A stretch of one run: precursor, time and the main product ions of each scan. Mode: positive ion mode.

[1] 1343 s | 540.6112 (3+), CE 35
peak 240.2757 22
peak 300.1514 20
peak 307.0944 27
peak 363.1207 21
peak 369.8011 35
peak 429.4085 32
peak 452.4843 57
peak 484.2875 43
peak 485.5811 45
peak 522.4493 16
peak 523.2715 31
peak 736.3087 100
peak 870.6423 17
peak 897.5943 16

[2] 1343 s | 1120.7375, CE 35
peak 604.5333 45
peak 633.5653 20
peak 651.2249 24
peak 718.0550 39
peak 778.1042 23
peak 784.6543 21
peak 810.7360 32
peak 890.1176 24
peak 958.4076 21
peak 989.9808 100
peak 994.7137 21
peak 1007.5984 20
peak 1010.4863 37
peak 1093.7776 67

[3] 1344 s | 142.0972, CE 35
peak 80.0027 5
peak 81.1016 5
peak 86.0483 8
peak 98.1028 90
peak 100.8779 6
peak 106.9786 3
peak 115.0838 4
peak 124.1607 100

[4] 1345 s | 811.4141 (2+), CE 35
peak 666.5811 10
peak 679.8381 19
peak 680.4667 46
peak 722.6999 16
peak 736.3593 37
peak 737.0333 100
peak 788.2651 24
peak 788.9247 7
peak 793.5856 13
peak 1066.5215 8
peak 1164.5670 12
peak 1165.5775 16
peak 1221.6670 6
peak 1222.5959 8

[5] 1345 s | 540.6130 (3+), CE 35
peak 327.3213 23
peak 338.9791 28
peak 361.1988 38
peak 377.2567 25
peak 436.3340 20
peak 439.2776 19
peak 512.1815 60
peak 514.4500 22
peak 519.3931 86
peak 521.9656 82
peak 523.0698 60
peak 621.9217 100
peak 735.9009 92
peak 810.2117 35

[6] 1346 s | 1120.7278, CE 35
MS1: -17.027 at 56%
peak 428.0726 35
peak 608.4290 47
peak 626.7946 40
peak 753.1868 32
peak 755.7346 47
peak 796.5051 29
peak 810.6899 31
peak 857.1617 100
peak 877.7003 47
peak 989.9899 32
peak 1007.3461 33
peak 1077.7784 29
peak 1093.7598 47
peak 1101.7205 37

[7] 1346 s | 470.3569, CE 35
peak 146.9958 1
peak 177.0631 2
peak 210.1942 1
peak 234.9733 1
peak 323.0447 100
peak 341.1307 13
peak 377.1224 3
peak 395.0860 12
peak 452.0133 23
peak 452.8647 1

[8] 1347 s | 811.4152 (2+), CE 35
peak 665.8256 10
peak 666.5837 12
peak 679.8851 39
peak 680.5339 45
peak 722.6464 16
peak 736.3577 77
peak 737.1122 100
peak 788.1386 33
peak 793.2221 10
peak 1065.4745 10
peak 1164.5476 25
peak 1165.6415 16
peak 1221.5691 11
peak 1222.6302 8

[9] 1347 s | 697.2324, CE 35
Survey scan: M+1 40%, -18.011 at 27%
peak 201.2044 19
peak 325.1573 20
peak 337.1031 50
peak 355.1484 98
peak 372.9868 29
peak 487.1089 100
peak 499.1025 38
peak 517.0233 84
peak 535.1300 35
peak 598.3886 25
peak 599.5245 17
peak 648.7590 29
peak 678.4766 12
peak 679.1186 43

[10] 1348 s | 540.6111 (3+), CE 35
peak 274.3487 15
peak 310.0628 13
peak 327.3208 20
peak 395.7313 22
peak 420.3749 13
peak 450.1057 18
peak 457.8153 17
peak 482.8749 13
peak 486.6027 31
peak 495.5016 16
peak 497.3773 38
peak 519.4568 13
peak 528.2985 30
peak 736.3780 100

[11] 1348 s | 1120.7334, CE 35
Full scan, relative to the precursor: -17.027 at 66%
peak 424.4347 63
peak 661.1293 28
peak 766.9334 27
peak 797.4205 36
peak 878.0597 47
peak 918.4446 36
peak 919.5258 33
peak 940.7062 32
peak 976.7880 71
peak 987.2471 36
peak 990.1088 29
peak 1007.5660 82
peak 1056.2698 100
peak 1093.5537 44

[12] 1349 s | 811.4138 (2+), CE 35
peak 666.5329 8
peak 679.8131 21
peak 680.5479 38
peak 722.7228 13
peak 736.6586 100
peak 737.4744 23
peak 788.2615 14
peak 788.9574 5
peak 794.0900 6
peak 1066.4998 5
peak 1164.5604 13
peak 1165.5776 14
peak 1221.6071 6
peak 1222.6204 6

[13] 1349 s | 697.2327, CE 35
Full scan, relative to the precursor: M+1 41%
peak 201.1272 26
peak 321.1164 26
peak 325.3089 52
peak 337.1627 35
peak 355.1131 100
peak 372.9083 47
peak 487.2318 94
peak 499.0350 45
peak 517.0714 93
peak 535.0406 59
peak 598.8439 38
peak 617.6852 17
peak 648.6224 22
peak 679.0795 40

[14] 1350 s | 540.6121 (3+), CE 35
peak 268.0738 35
peak 359.2580 39
peak 378.0978 40
peak 379.6112 59
peak 434.3645 39
peak 436.2137 46
peak 461.2188 45
peak 493.4446 68
peak 522.7014 31
peak 525.0179 41
peak 531.6801 54
peak 736.3516 100
peak 789.1866 38
peak 811.6016 33

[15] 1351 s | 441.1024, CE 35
peak 193.0933 100
peak 354.9964 10
peak 423.1090 1

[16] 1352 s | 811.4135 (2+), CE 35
peak 666.1171 9
peak 680.0682 44
peak 680.8195 9
peak 722.7020 14
peak 736.6171 100
peak 737.4556 17
peak 787.8477 9
peak 788.5756 12
peak 793.1277 6
peak 801.8670 6
peak 1065.4789 7
peak 1164.5615 12
peak 1165.5819 11
peak 1221.6118 7

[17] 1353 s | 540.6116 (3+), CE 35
peak 242.3474 13
peak 339.0366 12
peak 345.4928 53
peak 374.4924 51
peak 422.2636 41
peak 441.0081 13
peak 443.3762 14
peak 456.1424 26
peak 467.1606 12
peak 484.7608 48
peak 487.0645 16
peak 509.2145 15
peak 523.1419 30
peak 525.4286 100

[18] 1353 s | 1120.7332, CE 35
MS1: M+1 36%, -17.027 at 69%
peak 677.9588 36
peak 748.3932 59
peak 776.3870 28
peak 858.1243 53
peak 878.0348 76
peak 879.5312 93
peak 922.7449 36
peak 964.5486 63
peak 976.3435 26
peak 989.8688 54
peak 992.5770 28
peak 1036.4351 40
peak 1077.2056 41
peak 1093.7703 100

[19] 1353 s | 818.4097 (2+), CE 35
peak 666.1158 13
peak 680.0394 52
peak 722.5908 12
peak 736.5427 64
peak 744.8981 7
peak 777.7751 29
peak 778.4570 13
peak 786.5726 100
peak 801.0378 14
peak 994.4761 9
peak 1065.4375 16
peak 1164.5239 39
peak 1165.6196 18
peak 1221.5969 15

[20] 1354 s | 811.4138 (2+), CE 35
peak 665.8511 10
peak 666.4628 9
peak 680.0628 72
peak 681.0208 12
peak 722.6030 21
peak 736.3161 85
peak 737.0142 100
peak 788.1440 27
peak 793.2928 11
peak 801.8019 9
peak 1065.4863 10
peak 1164.5107 24
peak 1165.5745 16
peak 1221.5842 10

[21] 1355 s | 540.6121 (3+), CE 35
peak 308.2013 36
peak 327.2259 56
peak 328.1941 29
peak 378.0745 24
peak 393.7860 48
peak 395.2407 40
peak 412.1655 65
peak 496.1161 28
peak 506.3195 46
peak 509.3089 53
peak 517.4125 78
peak 522.2166 100
peak 523.1696 53
peak 679.8629 26

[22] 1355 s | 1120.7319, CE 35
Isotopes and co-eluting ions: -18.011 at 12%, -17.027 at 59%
peak 608.4968 21
peak 796.3521 15
peak 837.8375 28
peak 878.0005 17
peak 889.9119 16
peak 890.6467 15
peak 892.0453 21
peak 949.2961 30
peak 976.8904 17
peak 990.0565 100
peak 1008.7659 23
peak 1010.4149 44
peak 1056.2244 35
peak 1093.4708 46

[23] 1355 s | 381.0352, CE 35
peak 311.9260 35
peak 312.9016 100

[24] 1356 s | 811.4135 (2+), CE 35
peak 666.0250 13
peak 679.8053 27
peak 680.5229 29
peak 722.5947 13
peak 736.5935 100
peak 737.4412 16
peak 788.1758 22
peak 793.1230 5
peak 801.6955 6
peak 1065.5347 7
peak 1164.5652 15
peak 1165.5415 10
peak 1221.5779 5
peak 1222.6042 5

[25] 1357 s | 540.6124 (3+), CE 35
peak 345.1055 85
peak 357.2126 85
peak 398.4583 34
peak 426.0782 43
peak 441.0365 55
peak 453.8832 96
peak 458.6493 100
peak 478.8060 41
peak 484.2392 63
peak 489.0313 55
peak 490.9473 59
peak 497.2689 95
peak 523.1515 35
peak 582.4874 58

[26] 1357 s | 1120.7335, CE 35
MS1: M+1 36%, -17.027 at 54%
peak 649.3531 18
peak 765.5973 18
peak 766.2112 15
peak 778.8071 20
peak 863.5035 22
peak 964.6151 16
peak 989.9797 100
peak 992.6705 23
peak 998.5610 30
peak 1007.6860 69
peak 1010.8678 18
peak 1056.4336 20
peak 1093.3976 19
peak 1094.0399 34

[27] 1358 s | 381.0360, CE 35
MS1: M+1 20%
peak 311.9290 31
peak 312.9651 100

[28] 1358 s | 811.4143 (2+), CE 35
peak 666.5302 7
peak 679.7961 29
peak 680.4996 31
peak 722.3882 7
peak 723.0784 8
peak 736.5980 100
peak 737.3919 18
peak 787.8675 10
peak 788.5370 12
peak 793.1180 6
peak 1065.5082 7
peak 1164.5310 15
peak 1165.6403 10
peak 1221.5630 7

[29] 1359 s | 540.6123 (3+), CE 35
peak 331.9060 17
peak 353.3178 8
peak 380.1014 9
peak 453.4415 9
peak 456.1706 8
peak 491.6750 20
peak 498.2427 7
peak 509.8290 18
peak 519.9904 12
peak 582.9053 16
peak 658.4370 15
peak 679.8065 18
peak 736.7967 100
peak 738.0018 10

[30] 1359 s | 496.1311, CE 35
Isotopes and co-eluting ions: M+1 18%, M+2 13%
peak 221.0643 13
peak 238.0322 8
peak 367.0367 100

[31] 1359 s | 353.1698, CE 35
peak 189.1293 3
peak 206.2082 1
peak 207.1313 16
peak 209.1452 2
peak 210.1513 2
peak 224.2075 7
peak 227.0094 3
peak 290.2278 1
peak 307.0827 3
peak 308.1280 9
peak 317.0977 12
peak 318.1110 6
peak 335.1269 100
peak 336.0749 19

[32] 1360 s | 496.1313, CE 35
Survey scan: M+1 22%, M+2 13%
peak 221.0349 11
peak 237.9864 8
peak 367.0322 100

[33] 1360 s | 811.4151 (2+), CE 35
peak 666.1052 12
peak 680.1096 49
peak 681.0241 7
peak 722.6568 11
peak 736.5948 100
peak 737.4731 16
peak 788.1380 20
peak 793.6696 6
peak 801.8089 5
peak 1065.4850 5
peak 1164.5785 15
peak 1165.5854 11
peak 1221.5126 5
peak 1222.6018 5

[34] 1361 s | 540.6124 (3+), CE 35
peak 206.8232 27
peak 240.1506 53
peak 341.5281 33
peak 378.5098 38
peak 395.8806 23
peak 452.2234 23
peak 463.7908 28
peak 466.2664 49
peak 497.3569 95
peak 512.6838 36
peak 520.0563 95
peak 605.8885 63
peak 720.4617 95
peak 736.3682 100

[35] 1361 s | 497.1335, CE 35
peak 221.0162 16
peak 222.0854 7
peak 238.0756 10
peak 239.0749 4
peak 367.1633 84
peak 368.1901 100
peak 422.0883 1

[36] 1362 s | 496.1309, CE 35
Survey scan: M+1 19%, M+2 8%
peak 220.9855 13
peak 238.0534 9
peak 367.0610 100

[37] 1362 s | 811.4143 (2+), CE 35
peak 666.1524 17
peak 680.1437 70
peak 680.9616 13
peak 722.6652 19
peak 727.9514 11
peak 736.3296 63
peak 737.0309 100
peak 788.3535 29
peak 793.2372 10
peak 794.0012 8
peak 802.0137 9
peak 1065.5791 10
peak 1164.5548 20
peak 1165.6055 17

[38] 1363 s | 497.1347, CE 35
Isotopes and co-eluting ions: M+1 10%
peak 221.0418 15
peak 222.1066 8
peak 237.9974 10
peak 239.0963 5
peak 367.1517 84
peak 368.1347 100
peak 422.0963 1

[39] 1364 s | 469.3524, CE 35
peak 211.0758 5
peak 237.0364 1
peak 265.0867 3
peak 340.0664 100
peak 394.0723 2

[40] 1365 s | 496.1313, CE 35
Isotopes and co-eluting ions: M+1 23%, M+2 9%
peak 221.0392 12
peak 237.9735 8
peak 367.0274 100

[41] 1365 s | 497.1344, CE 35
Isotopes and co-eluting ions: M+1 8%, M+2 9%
peak 221.0499 13
peak 222.1090 7
peak 237.9397 9
peak 239.0214 6
peak 367.0620 74
peak 368.0552 100
peak 422.1816 1

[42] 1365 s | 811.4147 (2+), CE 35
peak 666.1573 13
peak 680.0955 47
peak 680.9971 8
peak 722.7136 13
peak 736.6288 100
peak 737.5115 15
peak 787.8711 9
peak 788.6304 12
peak 793.1166 7
peak 1065.5015 6
peak 1164.5452 15
peak 1165.5902 11
peak 1221.5865 6
peak 1222.5781 5

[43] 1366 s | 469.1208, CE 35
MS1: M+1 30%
peak 211.0813 5
peak 237.0133 1
peak 265.0421 4
peak 340.0623 100
peak 394.1133 2

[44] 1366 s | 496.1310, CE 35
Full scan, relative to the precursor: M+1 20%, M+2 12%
peak 221.1425 12
peak 238.0500 9
peak 367.0887 100

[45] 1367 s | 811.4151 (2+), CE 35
peak 666.5355 8
peak 679.8004 29
peak 680.5025 29
peak 722.3891 7
peak 723.0682 9
peak 736.5677 100
peak 737.4018 15
peak 788.1316 18
peak 793.2301 8
peak 801.7784 7
peak 1065.4915 7
peak 1164.5273 16
peak 1165.5797 10
peak 1221.5872 6

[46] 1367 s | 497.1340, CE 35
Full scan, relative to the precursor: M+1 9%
peak 221.0197 16
peak 222.0990 6
peak 237.9602 9
peak 239.0138 5
peak 367.0807 74
peak 368.0909 100
peak 422.0999 1
peak 479.1700 1

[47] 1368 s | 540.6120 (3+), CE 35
peak 207.7155 15
peak 283.8076 74
peak 297.8682 31
peak 325.4827 17
peak 340.8027 35
peak 430.4001 13
peak 439.1209 15
peak 447.7774 43
peak 510.0401 41
peak 523.2889 30
peak 525.7939 42
peak 593.3290 47
peak 736.5940 100
peak 1038.2646 11

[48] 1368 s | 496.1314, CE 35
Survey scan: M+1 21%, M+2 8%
peak 220.9980 12
peak 238.0428 9
peak 366.9985 100

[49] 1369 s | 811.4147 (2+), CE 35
peak 666.1255 19
peak 680.1509 58
peak 681.0040 16
peak 722.7795 14
peak 736.3433 55
peak 737.0322 100
peak 788.1961 21
peak 788.9058 7
peak 793.6783 12
peak 1065.5161 10
peak 1066.5020 7
peak 1164.5656 16
peak 1165.6256 17
peak 1222.5831 8

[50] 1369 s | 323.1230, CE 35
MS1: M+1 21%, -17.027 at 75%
peak 130.1517 1
peak 306.0241 100

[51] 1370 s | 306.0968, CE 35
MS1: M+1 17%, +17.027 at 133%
peak 130.0674 100

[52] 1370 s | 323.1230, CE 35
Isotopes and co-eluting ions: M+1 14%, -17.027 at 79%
peak 305.9804 100

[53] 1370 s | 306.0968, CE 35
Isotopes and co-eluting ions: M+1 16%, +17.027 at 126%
peak 130.1226 100

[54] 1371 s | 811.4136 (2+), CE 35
peak 666.1366 19
peak 680.0744 75
peak 680.9525 14
peak 722.6188 18
peak 736.3106 93
peak 737.0255 100
peak 788.1097 27
peak 793.2471 15
peak 794.0607 8
peak 801.6661 11
peak 1065.5203 13
peak 1164.5336 24
peak 1165.6082 20
peak 1221.5898 10

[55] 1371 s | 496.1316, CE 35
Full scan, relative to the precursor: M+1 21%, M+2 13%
peak 221.0152 12
peak 237.9972 8
peak 367.0445 100
peak 421.1985 1

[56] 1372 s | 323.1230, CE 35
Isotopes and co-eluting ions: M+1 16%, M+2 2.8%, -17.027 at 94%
peak 306.0211 100

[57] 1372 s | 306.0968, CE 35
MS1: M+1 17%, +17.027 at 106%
peak 130.0883 100

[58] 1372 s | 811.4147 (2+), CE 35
peak 666.1027 12
peak 680.1080 52
peak 681.0270 7
peak 722.6640 11
peak 736.5963 100
peak 737.5380 14
peak 787.9168 8
peak 788.6212 11
peak 1065.4969 6
peak 1066.5140 5
peak 1164.5627 14
peak 1165.5872 10
peak 1221.5825 6
peak 1222.5957 5

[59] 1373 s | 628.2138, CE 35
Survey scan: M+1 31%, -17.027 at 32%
peak 371.3892 8
peak 395.1547 15
peak 396.1516 10
peak 413.2233 23
peak 414.3069 19
peak 415.1628 37
peak 416.2271 19
peak 448.3049 10
peak 499.4946 12
peak 595.2097 15
peak 596.4289 9
peak 609.2578 100
peak 609.9180 18
peak 610.5293 59

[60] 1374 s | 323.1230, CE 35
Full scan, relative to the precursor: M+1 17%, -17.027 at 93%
peak 306.0246 100

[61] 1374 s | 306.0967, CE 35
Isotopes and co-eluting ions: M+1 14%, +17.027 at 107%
peak 130.0931 100

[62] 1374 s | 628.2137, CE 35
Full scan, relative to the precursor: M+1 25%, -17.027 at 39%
peak 381.0797 7
peak 395.2137 7
peak 397.3235 8
peak 413.3633 11
peak 414.2938 29
peak 415.2725 31
peak 416.3462 7
peak 417.3602 14
peak 466.0656 8
peak 595.4328 10
peak 608.7305 16
peak 609.3449 100
peak 610.3766 90
peak 611.5262 7

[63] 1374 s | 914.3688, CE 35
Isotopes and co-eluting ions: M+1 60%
peak 466.4215 20
peak 587.3043 23
peak 605.3693 19
peak 688.2642 18
peak 715.9233 20
peak 720.5418 13
peak 734.3328 100
peak 752.1573 85
peak 767.1082 16
peak 803.0093 22
peak 826.5783 18
peak 864.5727 43
peak 890.5786 13
peak 896.4038 77

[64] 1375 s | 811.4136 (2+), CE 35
peak 666.2344 15
peak 680.0980 65
peak 680.9675 12
peak 723.2025 10
peak 736.3842 55
peak 737.0417 100
peak 787.8279 11
peak 788.4485 13
peak 793.1503 8
peak 801.7822 6
peak 1065.4480 7
peak 1164.5955 16
peak 1165.6166 15
peak 1221.6062 7

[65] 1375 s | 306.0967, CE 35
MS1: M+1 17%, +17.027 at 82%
peak 130.1089 100

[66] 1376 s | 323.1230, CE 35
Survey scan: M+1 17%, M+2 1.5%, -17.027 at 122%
peak 306.1218 100

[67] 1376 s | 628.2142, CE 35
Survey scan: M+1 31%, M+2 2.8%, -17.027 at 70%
peak 266.1848 6
peak 324.1002 5
peak 412.8840 7
peak 414.3155 25
peak 415.3782 21
peak 416.1122 12
peak 448.1046 20
peak 462.4253 5
peak 514.1706 5
peak 547.2592 7
peak 556.6614 8
peak 601.4458 5
peak 609.2596 100
peak 610.3588 69

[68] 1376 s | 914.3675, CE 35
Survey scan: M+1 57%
peak 409.2389 11
peak 480.2345 14
peak 572.4039 11
peak 587.2635 15
peak 605.1386 60
peak 613.5782 10
peak 676.5132 10
peak 698.4966 9
peak 734.2362 100
peak 738.5060 26
peak 752.1719 26
peak 767.1149 14
peak 896.3828 38
peak 897.1866 11

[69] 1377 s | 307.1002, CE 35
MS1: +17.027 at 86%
peak 130.1186 67
peak 131.0905 100

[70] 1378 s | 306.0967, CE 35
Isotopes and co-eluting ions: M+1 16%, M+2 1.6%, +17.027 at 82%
peak 130.1314 100

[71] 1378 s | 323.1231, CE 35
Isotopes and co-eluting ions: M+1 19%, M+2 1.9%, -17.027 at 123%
peak 306.0411 100

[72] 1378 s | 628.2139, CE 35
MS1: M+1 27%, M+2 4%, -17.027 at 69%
peak 381.4183 4
peak 383.4616 7
peak 397.2588 5
peak 413.2935 4
peak 414.2916 16
peak 415.2838 20
peak 416.2106 8
peak 447.8780 11
peak 466.2448 6
peak 561.8679 6
peak 595.3954 4
peak 607.2478 9
peak 609.3391 100
peak 610.4266 19

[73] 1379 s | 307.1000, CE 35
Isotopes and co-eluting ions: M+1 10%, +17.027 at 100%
peak 130.1681 77
peak 131.1214 100

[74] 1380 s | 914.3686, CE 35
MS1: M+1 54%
peak 365.0151 55
peak 517.3597 50
peak 605.4796 77
peak 607.7696 75
peak 608.4361 97
peak 611.0997 65
peak 626.4210 47
peak 701.3081 62
peak 734.4454 51
peak 751.9405 73
peak 866.0927 89
peak 878.2994 47
peak 891.6517 52
peak 896.3863 100

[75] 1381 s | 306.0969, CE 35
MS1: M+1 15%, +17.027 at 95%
peak 130.1079 100

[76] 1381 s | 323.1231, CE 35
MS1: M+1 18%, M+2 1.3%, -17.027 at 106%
peak 306.0875 100

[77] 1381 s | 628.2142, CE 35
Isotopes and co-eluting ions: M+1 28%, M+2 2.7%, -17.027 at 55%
peak 383.3078 11
peak 397.3780 8
peak 399.4933 10
peak 412.8149 7
peak 414.1746 27
peak 415.1042 48
peak 416.2786 13
peak 448.0092 25
peak 452.4442 12
peak 584.4825 12
peak 595.2561 10
peak 607.4304 7
peak 609.3367 100
peak 610.3218 43

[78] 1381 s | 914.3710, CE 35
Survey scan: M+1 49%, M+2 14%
peak 309.2648 23
peak 559.8397 22
peak 585.3699 29
peak 593.0856 39
peak 607.0905 32
peak 628.3256 36
peak 632.1403 26
peak 734.4026 100
peak 738.0184 23
peak 752.3993 62
peak 821.8224 43
peak 838.9155 14
peak 896.0584 76
peak 898.9250 17

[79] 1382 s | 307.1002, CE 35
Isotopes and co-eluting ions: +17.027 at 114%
peak 130.0862 58
peak 131.1583 100
peak 265.9285 3

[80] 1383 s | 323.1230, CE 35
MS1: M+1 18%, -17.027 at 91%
peak 306.0298 100

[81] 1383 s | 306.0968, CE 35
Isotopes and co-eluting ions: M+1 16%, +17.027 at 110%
peak 130.1274 100

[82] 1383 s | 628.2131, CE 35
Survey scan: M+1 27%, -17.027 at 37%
peak 396.1987 4
peak 413.2237 7
peak 414.3220 17
peak 415.3822 53
peak 416.1951 7
peak 447.9420 9
peak 452.2595 4
peak 482.4515 6
peak 541.8332 4
peak 579.3148 9
peak 592.6650 7
peak 595.3740 13
peak 609.2610 100
peak 610.2883 19

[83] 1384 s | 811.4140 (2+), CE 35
peak 666.1550 10
peak 680.1287 51
peak 680.9299 9
peak 723.1056 10
peak 736.5963 100
peak 737.4366 30
peak 787.8866 9
peak 788.5099 20
peak 793.3050 13
peak 794.0512 8
peak 1066.4877 7
peak 1164.5422 14
peak 1165.5552 14
peak 1222.6106 7

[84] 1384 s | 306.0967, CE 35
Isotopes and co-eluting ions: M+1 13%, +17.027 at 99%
peak 130.0873 100

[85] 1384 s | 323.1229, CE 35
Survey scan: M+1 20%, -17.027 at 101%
peak 306.0138 100

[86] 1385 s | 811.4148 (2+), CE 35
peak 666.5724 12
peak 679.7733 21
peak 680.4954 50
peak 722.7874 17
peak 736.4705 66
peak 737.1337 100
peak 788.2308 21
peak 788.8837 8
peak 793.3545 9
peak 801.8019 7
peak 1066.5142 7
peak 1164.5631 18
peak 1165.6349 14
peak 1222.5665 10

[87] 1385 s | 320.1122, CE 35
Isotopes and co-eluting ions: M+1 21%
peak 130.0995 30
peak 242.1164 71
peak 254.1862 8
peak 260.0810 55
peak 270.1067 2
peak 272.1942 9
peak 278.9432 1
peak 284.0670 5
peak 302.0641 100

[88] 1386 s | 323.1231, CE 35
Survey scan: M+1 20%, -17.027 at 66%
peak 306.0337 100

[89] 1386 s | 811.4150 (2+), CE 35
peak 666.2637 13
peak 680.2192 44
peak 680.9448 11
peak 722.8317 9
peak 736.7552 100
peak 737.5428 22
peak 788.2493 13
peak 789.0305 7
peak 793.5721 8
peak 801.8887 6
peak 1164.5980 10
peak 1165.5524 13
peak 1166.5955 6
peak 1222.6394 7

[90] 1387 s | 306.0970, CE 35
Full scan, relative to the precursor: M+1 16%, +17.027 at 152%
peak 130.0988 100

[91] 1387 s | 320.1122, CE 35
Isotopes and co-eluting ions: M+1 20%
peak 130.1314 31
peak 242.1502 76
peak 254.1724 9
peak 259.9619 59
peak 270.1196 2
peak 272.0650 7
peak 278.9178 2
peak 284.0082 5
peak 288.0759 1
peak 302.0916 100

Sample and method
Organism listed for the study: Brassica oleracea var. capitata
Mass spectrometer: LTQ-FT (Thermo Fisher Scientific)
This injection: organism: Brassica oleracea var. capitata; cultivar: Satsukiou; tissue: leaf
Dataset: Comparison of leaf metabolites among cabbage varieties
